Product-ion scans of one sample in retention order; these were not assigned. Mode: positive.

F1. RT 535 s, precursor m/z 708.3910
244.1291 ... 100; 245.1340 ... 19
366.1997 ... 17; 147.0731 ... 14
227.1005 ... 7; 269.1496 ... 6
437.1932 ... 6; 169.1335 ... 5
213.1573 ... 4; 705.3519 ... 4
226.1185 ... 4; 217.1140 ... 3
437.2694 ... 3; 241.1521 ... 3
246.1355 ... 3; 465.2653 ... 3
410.1979 ... 3; 184.0728 ... 3

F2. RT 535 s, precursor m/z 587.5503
587.5480 ... 100; 312.1895 ... 9
201.1169 ... 7; 267.0552 ... 7
294.0994 ... 7; 166.0518 ... 6
296.1035 ... 6; 182.0789 ... 6
396.2506 ... 6; 314.0958 ... 5
170.0605 ... 5; 275.0738 ... 5
312.0832 ... 5; 185.0933 ... 5
444.1562 ... 5; 544.2029 ... 5
263.1545 ... 5; 543.2917 ... 5

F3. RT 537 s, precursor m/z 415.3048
415.3013 ... 100; 119.0855 ... 14
413.2073 ... 9; 336.2183 ... 7
413.3052 ... 7; 257.0510 ... 6
117.0494 ... 6; 144.0821 ... 6
291.1760 ... 6; 141.1278 ... 6
146.1183 ... 5; 175.9728 ... 5
292.1639 ... 5; 255.1684 ... 5
243.1448 ... 5; 141.0701 ... 5
152.1090 ... 5; 174.1085 ... 5

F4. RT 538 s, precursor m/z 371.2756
371.2764 ... 100; 105.0668 ... 13
144.0424 ... 10; 257.0596 ... 7
324.2224 ... 6; 126.0878 ... 6
176.0645 ... 5; 193.1950 ... 5
194.1315 ... 5; 363.1833 ... 4
165.0678 ... 4; 179.1012 ... 4
233.1222 ... 4; 216.0676 ... 4
181.0757 ... 4; 194.1131 ... 4
252.0913 ... 4; 164.1524 ... 4

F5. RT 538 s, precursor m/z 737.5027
737.5009 ... 100; 183.1479 ... 7
437.2000 ... 7; 133.0881 ... 4
173.0916 ... 4; 471.1932 ... 4
302.1624 ... 4; 147.0752 ... 4
369.1794 ... 4; 735.4116 ... 4
223.1190 ... 4; 111.0824 ... 3
384.1565 ... 3; 213.0781 ... 3
263.1336 ... 3; 438.1825 ... 3
332.9404 ... 3; 462.1940 ... 3

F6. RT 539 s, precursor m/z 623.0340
623.0323 ... 100; 540.0062 ... 95
393.9675 ... 36; 477.9872 ... 35
558.0194 ... 33; 475.9931 ... 24
455.9870 ... 19; 413.9750 ... 19
415.9731 ... 15; 541.0066 ... 14
331.9527 ... 11; 351.9607 ... 10
289.9432 ... 8; 457.9893 ... 8
373.9629 ... 7; 353.9534 ... 7
287.9449 ... 6; 395.9648 ... 6

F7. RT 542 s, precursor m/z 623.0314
540.0067 ... 100; 623.0316 ... 87
477.9912 ... 40; 558.0203 ... 35
393.9699 ... 27; 455.9868 ... 25
331.9548 ... 18; 475.9905 ... 16
413.9736 ... 14; 541.0065 ... 10
351.9610 ... 10; 415.9709 ... 9
289.9423 ... 8; 457.9839 ... 6
229.1516 ... 6; 290.9265 ... 6
478.9884 ... 6; 353.9551 ... 5

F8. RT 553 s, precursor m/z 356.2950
149.0630 ... 100; 119.0511 ... 89
133.0663 ... 87; 115.0554 ... 72
147.0808 ... 67; 161.0990 ... 55
269.2293 ... 51; 152.0751 ... 48
165.0882 ... 46; 213.0987 ... 43
129.0748 ... 42; 137.0596 ... 39
213.1557 ... 39; 170.0895 ... 38
205.0188 ... 38; 168.1095 ... 37
201.1256 ... 35; 341.1712 ... 35

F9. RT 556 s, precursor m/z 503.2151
229.0958 ... 100; 184.0724 ... 45
230.0987 ... 21; 183.0898 ... 11
136.0510 ... 8; 211.0858 ... 7
188.0696 ... 6; 229.1553 ... 6
245.0893 ... 6; 461.2702 ... 5
156.0805 ... 5; 257.0652 ... 5
130.0630 ... 5; 185.0853 ... 5
485.3208 ... 5; 308.1090 ... 5
501.3385 ... 4; 503.2126 ... 4

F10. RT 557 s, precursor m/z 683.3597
409.2424 ... 100; 215.1385 ... 50
441.2331 ... 31; 469.2260 ... 29
384.2099 ... 25; 410.2452 ... 24
310.1791 ... 16; 683.3517 ... 13
294.1787 ... 12; 209.1639 ... 12
229.1266 ... 11; 213.1269 ... 11
201.1396 ... 10; 681.2764 ... 10
681.3438 ... 9; 223.0956 ... 9
366.2001 ... 9; 385.2129 ... 8

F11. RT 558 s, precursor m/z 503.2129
229.0953 ... 100; 184.0744 ... 75
183.0887 ... 19; 230.0989 ... 17
188.0695 ... 12; 185.0761 ... 10
130.0674 ... 10; 293.1377 ... 8
211.0928 ... 7; 255.1507 ... 6
257.0906 ... 6; 229.1502 ... 6
442.1806 ... 5; 500.2715 ... 5
184.8861 ... 5; 194.0620 ... 4
461.2827 ... 4; 501.2832 ... 4

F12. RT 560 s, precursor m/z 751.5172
751.5182 ... 100; 133.0860 ... 3
437.1997 ... 2; 244.1281 ... 2
230.1105 ... 2; 537.2989 ... 2
595.2787 ... 2; 367.0868 ... 1
367.1335 ... 1; 438.1969 ... 1
355.1919 ... 1; 120.0810 ... 1
709.2755 ... 1; 282.1264 ... 1
505.2137 ... 1; 211.1420 ... 1
398.1284 ... 1; 749.3658 ... 1

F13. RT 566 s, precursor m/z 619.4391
619.4385 ... 100; 540.0063 ... 7
477.9894 ... 3; 558.0154 ... 2
475.9915 ... 1; 455.9870 ... 1
393.9716 ... 1; 415.9727 ... 1
413.9775 ... 1; 331.9554 ... 1
541.0068 ... 1; 351.9619 ... 1

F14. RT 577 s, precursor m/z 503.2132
229.0959 ... 100; 184.0739 ... 63
183.0915 ... 22; 230.1007 ... 15
188.0689 ... 14; 130.0639 ... 10
199.1071 ... 9; 257.0912 ... 8
185.0797 ... 6; 501.3718 ... 5
156.0816 ... 5; 159.0917 ... 4
311.1435 ... 4; 148.0551 ... 4
131.0663 ... 4; 461.2742 ... 4
283.1446 ... 3; 328.1644 ... 3

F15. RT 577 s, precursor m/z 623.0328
540.0059 ... 100; 623.0345 ... 80
477.9913 ... 34; 558.0156 ... 32
475.9936 ... 23; 393.9709 ... 18
455.9889 ... 17; 415.9711 ... 16
620.4429 ... 16; 413.9770 ... 13
331.9535 ... 12; 541.0065 ... 11
289.9411 ... 10; 619.4344 ... 9
621.4331 ... 8; 351.9603 ... 7
287.9482 ... 5; 229.1541 ... 5

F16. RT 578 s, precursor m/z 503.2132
229.0965 ... 100; 184.0742 ... 52
183.0912 ... 24; 230.0985 ... 15
130.0640 ... 11; 185.0776 ... 10
257.0916 ... 7; 188.0716 ... 7
199.1065 ... 6; 185.1063 ... 5
501.3777 ... 5; 231.1059 ... 4
211.0862 ... 4; 237.0499 ... 4
146.0564 ... 3; 209.0532 ... 3
159.0918 ... 3; 311.1417 ... 3

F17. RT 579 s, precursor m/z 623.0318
623.0310 ... 100; 540.0063 ... 93
477.9899 ... 33; 558.0181 ... 31
475.9926 ... 25; 393.9686 ... 19
455.9858 ... 17; 331.9552 ... 13
415.9743 ... 12; 413.9790 ... 11
541.0051 ... 11; 620.4402 ... 8
269.9367 ... 7; 287.9464 ... 6
619.4375 ... 6; 352.9500 ... 6
291.9364 ... 6; 353.9559 ... 6

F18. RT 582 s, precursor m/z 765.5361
765.5347 ... 100; 101.0687 ... 4
763.2903 ... 4; 437.1869 ... 3
493.2601 ... 3; 420.1997 ... 3
537.2148 ... 2; 229.1442 ... 2
171.0715 ... 2; 762.3265 ... 2
763.5062 ... 2; 264.0586 ... 2
134.0904 ... 2; 428.2123 ... 2
140.0698 ... 2; 269.0638 ... 2
432.1113 ... 2; 344.1437 ... 2

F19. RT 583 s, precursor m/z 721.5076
721.5065 ... 100; 229.1600 ... 1
719.4014 ... 1; 675.2670 ... 1
136.0746 ... 1; 376.1441 ... 1
143.1188 ... 1; 120.0848 ... 1
415.1451 ... 1; 399.1487 ... 1
326.2053 ... 1; 370.1683 ... 1
214.9923 ... 1; 718.4115 ... 1
234.0133 ... 1; 133.0854 ... 1
475.1979 ... 1; 139.0432 ... 1

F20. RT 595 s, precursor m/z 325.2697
325.2701 ... 100; 185.0669 ... 24
213.0622 ... 8; 167.0602 ... 5
107.0859 ... 5; 176.0991 ... 5
209.1224 ... 5; 323.1951 ... 5
105.0667 ... 4; 190.1159 ... 4
308.1028 ... 4; 155.0495 ... 4
238.1123 ... 4; 278.1589 ... 4
279.0794 ... 4; 151.0475 ... 3
243.0858 ... 3; 103.0509 ... 3

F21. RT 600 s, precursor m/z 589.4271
589.4294 ... 100; 587.5476 ... 60
310.3119 ... 3; 317.1006 ... 3
229.1541 ... 3; 229.0934 ... 2
330.1028 ... 2; 587.4518 ... 2
587.2468 ... 2; 587.4127 ... 2
369.2906 ... 2; 242.0872 ... 2
517.2824 ... 2; 120.0797 ... 2
98.0543 ... 2; 124.0313 ... 2
170.0566 ... 2; 202.0532 ... 2

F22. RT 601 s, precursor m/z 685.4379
685.4370 ... 100; 189.0842 ... 4
181.1197 ... 4; 665.4693 ... 4
243.0777 ... 4; 356.2200 ... 3
411.1841 ... 3; 127.1115 ... 3
320.1698 ... 3; 341.1356 ... 3
229.1493 ... 3; 375.1652 ... 3
231.1035 ... 3; 325.2761 ... 3
465.0315 ... 3; 492.1436 ... 3
201.1375 ... 3; 277.1625 ... 3

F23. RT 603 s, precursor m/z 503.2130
229.0962 ... 100; 501.3750 ... 81
184.0737 ... 52; 183.0903 ... 24
230.0982 ... 17; 130.0645 ... 10
188.0708 ... 10; 185.0773 ... 10
257.0967 ... 5; 159.0914 ... 5
156.0784 ... 5; 199.1046 ... 4
146.0574 ... 4; 461.2646 ... 3
209.0509 ... 3; 283.1422 ... 3
211.0854 ... 2; 148.0573 ... 2

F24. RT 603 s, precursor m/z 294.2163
249.1569 ... 100; 294.2193 ... 44
125.0691 ... 35; 247.1399 ... 29
221.1665 ... 23; 193.1318 ... 21
250.1611 ... 21; 158.0631 ... 15
137.0712 ... 13; 222.1176 ... 13
120.0815 ... 12; 292.1983 ... 12
254.2834 ... 10; 152.1084 ... 9
201.0955 ... 8; 193.0852 ... 7
134.0917 ... 7; 151.0845 ... 7

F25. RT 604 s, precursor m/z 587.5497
587.5481 ... 100; 237.1204 ... 7
373.0774 ... 5; 273.0599 ... 4
261.1304 ... 4; 584.2203 ... 4
249.1109 ... 4; 544.1904 ... 4
229.0934 ... 4; 325.2659 ... 4
211.1372 ... 3; 529.4044 ... 3
130.0816 ... 3; 169.1227 ... 3
490.9392 ... 3; 126.0530 ... 3
377.2220 ... 3; 320.0823 ... 3

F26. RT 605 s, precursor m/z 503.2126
229.0960 ... 100; 184.0747 ... 50
501.3756 ... 49; 183.0903 ... 16
230.0990 ... 15; 188.0711 ... 9
185.0744 ... 8; 130.0653 ... 7
257.0887 ... 6; 199.1065 ... 4
146.0585 ... 4; 144.0793 ... 4
231.1085 ... 3; 328.1640 ... 3
156.0787 ... 3; 293.1266 ... 3
211.0816 ... 3; 501.3076 ... 3

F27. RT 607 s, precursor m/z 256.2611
256.2631 ... 100; 102.0909 ... 11
210.1100 ... 9; 212.1287 ... 7
155.0661 ... 7; 116.1054 ... 5
163.1432 ... 5; 186.1849 ... 4
213.1437 ... 4; 240.1251 ... 4
176.0864 ... 4; 104.9995 ... 4
172.1687 ... 3; 230.1863 ... 3
97.0846 ... 3; 167.1096 ... 3
175.1125 ... 3; 184.1139 ... 3

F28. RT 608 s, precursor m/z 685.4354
685.4351 ... 100; 683.2935 ... 1
229.1509 ... 1; 155.0796 ... 1
360.1854 ... 1; 244.1259 ... 1
310.3084 ... 1; 609.3921 ... 1
553.3554 ... 1; 591.1441 ... 1
282.2768 ... 1; 320.0758 ... 1
496.2603 ... 1; 497.2748 ... 1
683.3555 ... 1; 682.2680 ... 1
243.1322 ... 1; 237.0583 ... 1

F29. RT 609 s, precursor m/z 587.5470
587.5504 ... 100; 287.1684 ... 6
211.1473 ... 6; 354.0937 ... 6
205.0518 ... 5; 223.0984 ... 5
332.1037 ... 5; 219.0638 ... 4
467.1937 ... 4; 314.1915 ... 4
253.0990 ... 4; 339.0827 ... 4
460.1628 ... 4; 221.1216 ... 4
234.0700 ... 4; 170.0555 ... 3
302.1501 ... 3; 545.2178 ... 3

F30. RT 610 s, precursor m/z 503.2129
229.0952 ... 100; 184.0734 ... 48
183.0900 ... 17; 230.0997 ... 16
185.0758 ... 12; 188.0707 ... 9
130.0639 ... 9; 501.3730 ... 8
255.1481 ... 5; 146.0571 ... 5
257.0919 ... 4; 199.1041 ... 4
185.1012 ... 4; 159.0863 ... 3
265.1328 ... 3; 231.1050 ... 3
229.0469 ... 3; 461.2786 ... 2

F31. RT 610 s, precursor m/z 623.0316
623.0311 ... 100; 540.0038 ... 90
558.0164 ... 35; 477.9901 ... 26
455.9863 ... 21; 475.9927 ... 19
393.9694 ... 18; 541.0054 ... 13
413.9763 ... 12; 415.9714 ... 12
351.9623 ... 9; 331.9547 ... 7
478.9842 ... 6; 416.9543 ... 6
373.9664 ... 6; 125.9904 ... 6
457.9790 ... 6; 353.9487 ... 5

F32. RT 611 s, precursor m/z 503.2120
229.0959 ... 100; 184.0742 ... 62
183.0901 ... 24; 230.0997 ... 14
130.0624 ... 11; 185.0802 ... 8
501.3808 ... 8; 159.0896 ... 7
188.0674 ... 6; 257.0927 ... 5
199.1058 ... 5; 156.0775 ... 4
211.0880 ... 3; 311.1368 ... 3
265.1341 ... 3; 293.1320 ... 3
146.0553 ... 3

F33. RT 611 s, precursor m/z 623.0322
540.0053 ... 100; 623.0312 ... 92
558.0193 ... 40; 477.9918 ... 29
393.9714 ... 21; 455.9829 ... 21
475.9958 ... 21; 331.9509 ... 15
413.9773 ... 12; 351.9597 ... 10
415.9755 ... 10; 457.9792 ... 9
541.0090 ... 9; 289.9442 ... 8
354.9445 ... 6; 559.0209 ... 6
245.9301 ... 6; 411.9747 ... 5

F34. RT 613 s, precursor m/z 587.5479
587.5474 ... 100; 340.1563 ... 4
585.5347 ... 4; 176.0636 ... 4
244.1105 ... 4; 395.1443 ... 4
545.2203 ... 4; 213.0978 ... 4
330.1030 ... 4; 275.0790 ... 3
261.0441 ... 3; 585.2708 ... 3
410.1623 ... 3; 541.2404 ... 3
111.0636 ... 3; 234.0154 ... 3
267.0817 ... 3; 273.0491 ... 3

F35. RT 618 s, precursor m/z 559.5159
559.5160 ... 100; 170.0601 ... 5
282.0827 ... 4; 519.2878 ... 4
253.0986 ... 4; 413.2422 ... 4
329.2221 ... 3; 301.1446 ... 3
425.1647 ... 3; 221.1243 ... 3
125.0527 ... 3; 401.1202 ... 3
446.1473 ... 3; 262.0755 ... 3
184.0962 ... 3; 251.1350 ... 3
464.1689 ... 3; 322.9963 ... 3

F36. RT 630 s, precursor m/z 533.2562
282.2766 ... 100; 489.2681 ... 42
531.4820 ... 16; 392.2117 ... 15
393.2219 ... 14; 346.2070 ... 12
279.1360 ... 12; 489.2249 ... 11
200.0888 ... 10; 289.1110 ... 9
531.4197 ... 9; 275.0739 ... 9
155.0802 ... 8; 489.1330 ... 8
144.0744 ... 8; 531.3715 ... 8
279.0360 ... 7; 490.2802 ... 7

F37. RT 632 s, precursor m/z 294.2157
249.1584 ... 100; 221.1633 ... 47
137.0693 ... 23; 247.1468 ... 21
125.0682 ... 18; 250.1600 ... 16
193.1348 ... 13; 134.0965 ... 11
158.0616 ... 9; 219.1490 ... 9
130.0708 ... 8; 121.1032 ... 6
248.1449 ... 6; 165.1019 ... 6
237.1125 ... 6; 195.0916 ... 6
221.1273 ... 6; 182.0217 ... 5

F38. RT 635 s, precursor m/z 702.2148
355.0690 ... 100; 359.0239 ... 75
299.0605 ... 70; 285.0062 ... 44
225.0403 ... 41; 223.0637 ... 38
356.0685 ... 36; 167.0526 ... 24
429.0845 ... 23; 373.0905 ... 22
360.0280 ... 20; 361.0258 ... 18
303.0266 ... 17; 357.0627 ... 17
224.0628 ... 15; 371.1024 ... 15
297.0857 ... 14; 300.0600 ... 13

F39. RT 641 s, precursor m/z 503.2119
229.0960 ... 100; 184.0751 ... 64
183.0892 ... 23; 230.0992 ... 21
130.0642 ... 13; 188.0672 ... 9
185.0804 ... 8; 159.0880 ... 5
501.3752 ... 5; 257.0916 ... 5
156.0795 ... 5; 185.1038 ... 4
265.1316 ... 4; 141.1056 ... 4
255.1467 ... 4; 176.0675 ... 3
256.1512 ... 3; 328.1597 ... 3

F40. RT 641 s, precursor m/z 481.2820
481.2869 ... 100; 433.2110 ... 14
479.2504 ... 10; 366.1268 ... 8
294.1687 ... 8; 226.2205 ... 7
181.0454 ... 6; 156.0275 ... 6
348.1189 ... 6; 350.0339 ... 6
329.0289 ... 6; 414.1483 ... 6
418.1839 ... 6; 329.1056 ... 6
235.0193 ... 6; 368.1574 ... 6
113.0387 ... 6

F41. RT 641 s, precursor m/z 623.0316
623.0318 ... 100; 540.0062 ... 88
477.9887 ... 35; 558.0111 ... 25
393.9671 ... 23; 475.9927 ... 20
455.9843 ... 19; 541.0078 ... 15
331.9517 ... 13; 351.9589 ... 12
415.9788 ... 10; 413.9730 ... 8
269.9379 ... 8; 416.9847 ... 7
395.9673 ... 7; 478.9839 ... 7
287.9443 ... 6; 125.9867 ... 6

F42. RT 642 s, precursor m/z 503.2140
229.0963 ... 100; 184.0746 ... 77
183.0908 ... 28; 230.0988 ... 11
188.0679 ... 9; 130.0687 ... 6
283.1423 ... 6; 185.0725 ... 5
199.1072 ... 4; 194.0606 ... 4
265.1309 ... 4; 236.0614 ... 4
159.0906 ... 4; 257.0901 ... 4
144.0794 ... 4; 437.2090 ... 4
172.0793 ... 3; 168.0802 ... 3

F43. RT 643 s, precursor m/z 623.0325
623.0327 ... 100; 540.0050 ... 94
477.9876 ... 44; 558.0175 ... 28
393.9697 ... 25; 455.9882 ... 18
331.9541 ... 18; 415.9709 ... 17
475.9914 ... 17; 541.0074 ... 11
413.9777 ... 10; 351.9576 ... 10
478.9886 ... 9; 289.9439 ... 9
457.9902 ... 8; 309.9492 ... 7
391.9675 ... 7; 373.9627 ... 7

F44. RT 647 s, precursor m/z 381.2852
381.2861 ... 100; 336.2268 ... 83
291.1698 ... 66; 234.1115 ... 53
337.2325 ... 18; 225.1583 ... 18
126.0899 ... 16; 236.1280 ... 16
279.1662 ... 15; 292.1730 ... 11
180.1007 ... 10; 191.0735 ... 10
379.2755 ... 10; 220.1287 ... 9
263.1320 ... 8; 295.1651 ... 7
210.1060 ... 7; 176.0689 ... 7

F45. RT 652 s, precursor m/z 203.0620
203.0634 ... 100; 188.0411 ... 15
121.0584 ... 9; 175.0608 ... 6
187.0906 ... 5; 141.0611 ... 5

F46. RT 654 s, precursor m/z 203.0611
203.0617 ... 100; 170.0829 ... 17
136.1121 ... 9; 188.0294 ... 7
155.0584 ... 7; 120.0675 ... 7
158.1190 ... 6; 105.0678 ... 5
201.1373 ... 5; 109.0672 ... 5
162.1355 ... 5

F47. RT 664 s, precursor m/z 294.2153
249.1586 ... 100; 247.1453 ... 32
221.1665 ... 26; 125.0698 ... 26
137.0683 ... 13; 162.0914 ... 13
248.1445 ... 12; 193.1332 ... 11
250.1626 ... 10; 130.0625 ... 8
134.0934 ... 7; 216.0046 ... 6
158.0594 ... 6; 235.0893 ... 6
202.0228 ... 6; 131.0059 ... 6
242.1534 ... 5; 125.0076 ... 5

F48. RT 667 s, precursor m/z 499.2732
499.2700 ... 100; 229.0995 ... 20
305.0598 ... 13; 184.0724 ... 8
497.2540 ... 8; 160.0340 ... 8
176.0662 ... 8; 156.0783 ... 7
120.0780 ... 7; 134.0199 ... 7
185.0180 ... 7; 306.1114 ... 6
309.0517 ... 6; 228.9734 ... 6
230.0900 ... 6; 437.1913 ... 6
154.9706 ... 6; 183.0864 ... 6

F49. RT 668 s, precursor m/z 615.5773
615.5737 ... 100; 559.5153 ... 15
183.1467 ... 6; 612.2121 ... 6
325.1773 ... 6; 614.0307 ... 5
355.1545 ... 5; 560.5068 ... 5
283.2736 ... 5; 307.1817 ... 5
400.0172 ... 5; 322.9445 ... 5
469.1533 ... 5; 546.9845 ... 5
235.0748 ... 5

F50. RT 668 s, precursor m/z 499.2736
499.2729 ... 100; 184.0759 ... 10
229.0972 ... 8; 385.1768 ... 5
183.0857 ... 5; 131.0029 ... 5
355.1402 ... 4; 338.1164 ... 4
379.1928 ... 4; 259.1046 ... 4
106.0647 ... 4; 323.1394 ... 4
165.9847 ... 4; 285.9689 ... 4
320.0168 ... 4; 279.0685 ... 4
137.0728 ... 3; 229.0612 ... 3

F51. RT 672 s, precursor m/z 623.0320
540.0070 ... 100; 623.0322 ... 77
477.9916 ... 41; 558.0142 ... 26
455.9798 ... 24; 415.9736 ... 16
413.9756 ... 15; 475.9907 ... 14
351.9587 ... 12; 331.9534 ... 12
540.9999 ... 11; 457.9827 ... 10
373.9675 ... 9; 475.9516 ... 8
478.9902 ... 8; 621.4105 ... 8
125.9906 ... 8; 393.9673 ... 7

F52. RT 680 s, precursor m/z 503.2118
229.0966 ... 100; 184.0740 ... 56
230.1023 ... 15; 183.0904 ... 10
231.0752 ... 9; 184.0977 ... 8
410.2060 ... 8; 176.0638 ... 8
164.9912 ... 7; 235.1073 ... 7
399.1636 ... 6; 249.0316 ... 6
172.9790 ... 6; 255.1994 ... 6
333.0848 ... 6; 371.1840 ... 5
437.1981 ... 5; 299.0458 ... 5

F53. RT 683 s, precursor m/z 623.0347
540.0056 ... 100; 623.0317 ... 87
477.9892 ... 57; 558.0258 ... 40
476.0017 ... 40; 331.9516 ... 32
229.1528 ... 30; 455.9838 ... 24
541.0168 ... 24; 393.9613 ... 23
289.9415 ... 20; 351.9633 ... 20
621.4091 ... 20; 413.9793 ... 19
353.9575 ... 19; 415.9530 ... 16
433.9417 ... 15; 251.1437 ... 15

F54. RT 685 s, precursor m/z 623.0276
540.0086 ... 100; 623.0308 ... 85
477.9888 ... 62; 558.0164 ... 41
455.9883 ... 36; 393.9719 ... 23
413.9798 ... 22; 475.9902 ... 15
415.9641 ... 13; 478.9841 ... 13
329.9595 ... 13; 373.9657 ... 12
289.9977 ... 11; 353.9562 ... 10
331.9506 ... 10; 457.9771 ... 9
226.9718 ... 9; 351.9554 ... 9

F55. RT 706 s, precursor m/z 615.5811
615.5797 ... 100; 175.0305 ... 8
299.1178 ... 7; 245.1145 ... 5
200.1041 ... 5; 183.1514 ... 5
350.2065 ... 5; 184.9823 ... 5
246.0768 ... 5; 559.5206 ... 5
482.2290 ... 4; 326.1403 ... 4
419.1909 ... 4

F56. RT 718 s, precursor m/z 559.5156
559.5193 ... 100; 263.1355 ... 7
175.0433 ... 6; 389.0961 ... 6
557.2798 ... 6; 427.1805 ... 5
372.1827 ... 5; 299.1367 ... 5
390.1380 ... 5; 371.1975 ... 5
209.1281 ... 4; 169.0975 ... 4
508.3033 ... 4; 403.1247 ... 4

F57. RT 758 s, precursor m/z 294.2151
249.1567 ... 100; 221.1620 ... 52
294.2157 ... 30; 125.0684 ... 28
247.1386 ... 24; 193.1278 ... 19
248.1394 ... 16; 134.0940 ... 14
237.1199 ... 14; 137.0656 ... 13
250.1620 ... 12; 215.9994 ... 10
191.1203 ... 10; 222.1729 ... 8
275.1375 ... 7; 110.0588 ... 7
219.1136 ... 7; 117.9589 ... 7

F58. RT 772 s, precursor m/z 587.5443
587.5474 ... 100; 343.1127 ... 4
175.0283 ... 4; 403.1378 ... 4
297.0885 ... 4; 171.0829 ... 4
373.1357 ... 3; 500.1483 ... 3
136.0007 ... 3; 250.1713 ... 3
549.0167 ... 3; 158.9784 ... 3
173.0161 ... 3; 545.1966 ... 3
256.0703 ... 3; 270.0659 ... 3
474.1344 ... 3; 466.1599 ... 3

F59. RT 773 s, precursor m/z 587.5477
587.5476 ... 100; 175.0314 ... 7
402.1443 ... 4; 282.1689 ... 3
172.0184 ... 3; 265.1022 ... 3
585.5270 ... 3; 381.9966 ... 3
422.1284 ... 3; 426.2348 ... 2
176.0377 ... 2; 373.0465 ... 2
250.1079 ... 2; 520.1208 ... 2

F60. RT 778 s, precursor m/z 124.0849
124.0837 ... 100; 107.0578 ... 20
122.0951 ... 13; 108.0672 ... 10
122.0696 ... 6; 97.0745 ... 5

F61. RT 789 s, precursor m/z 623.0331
623.0315 ... 100; 540.0067 ... 90
477.9901 ... 39; 558.0170 ... 33
393.9706 ... 22; 475.9912 ... 21
455.9881 ... 15; 415.9732 ... 13
331.9514 ... 12; 413.9785 ... 11
541.0140 ... 11; 351.9582 ... 8
287.9470 ... 7; 353.9556 ... 6
289.9438 ... 6; 457.9822 ... 5
395.9643 ... 5; 559.0172 ... 5

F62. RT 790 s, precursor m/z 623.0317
540.0060 ... 100; 623.0327 ... 89
558.0195 ... 37; 477.9898 ... 32
475.9920 ... 22; 393.9687 ... 19
455.9866 ... 18; 541.0066 ... 16
413.9749 ... 15; 415.9743 ... 14
331.9525 ... 9; 351.9602 ... 8
395.9690 ... 6; 457.9818 ... 6
329.9569 ... 6; 290.9299 ... 5
229.1532 ... 5; 291.9375 ... 5

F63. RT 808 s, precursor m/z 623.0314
540.0047 ... 100; 623.0327 ... 92
477.9880 ... 41; 558.0157 ... 35
475.9944 ... 21; 393.9697 ... 19
455.9854 ... 18; 415.9723 ... 16
331.9539 ... 14; 413.9775 ... 14
541.0083 ... 13; 351.9571 ... 8
289.9434 ... 7; 457.9838 ... 7
478.9843 ... 6; 353.9572 ... 6
287.9472 ... 5; 290.9274 ... 5

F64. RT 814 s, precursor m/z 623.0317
540.0055 ... 100; 623.0319 ... 93
477.9893 ... 38; 558.0165 ... 34
455.9871 ... 21; 475.9937 ... 20
393.9714 ... 19; 541.0049 ... 13
413.9758 ... 12; 331.9522 ... 12
415.9724 ... 12; 457.9829 ... 8
351.9602 ... 8; 289.9415 ... 6
373.9611 ... 6; 353.9554 ... 5
478.9891 ... 5; 411.9784 ... 5

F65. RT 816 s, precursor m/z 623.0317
540.0063 ... 100; 623.0328 ... 96
477.9906 ... 41; 558.0176 ... 33
475.9915 ... 27; 393.9682 ... 22
413.9763 ... 18; 415.9706 ... 16
455.9878 ... 16; 331.9523 ... 15
541.0107 ... 13; 351.9584 ... 7
457.9811 ... 7; 289.9427 ... 6
559.0204 ... 6; 290.9264 ... 5
478.9845 ... 5; 353.9558 ... 5

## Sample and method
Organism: Staphylococcus aureus
Mass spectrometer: maXis
Sample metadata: material: culture supernatant XAD16 extract; setting: anaerobic culture; method: C18 reversed phase, ESI positive, maXis Q-TOF; strain: JE2; medium: BHI liquid medium; treatment: monoculture
Dataset: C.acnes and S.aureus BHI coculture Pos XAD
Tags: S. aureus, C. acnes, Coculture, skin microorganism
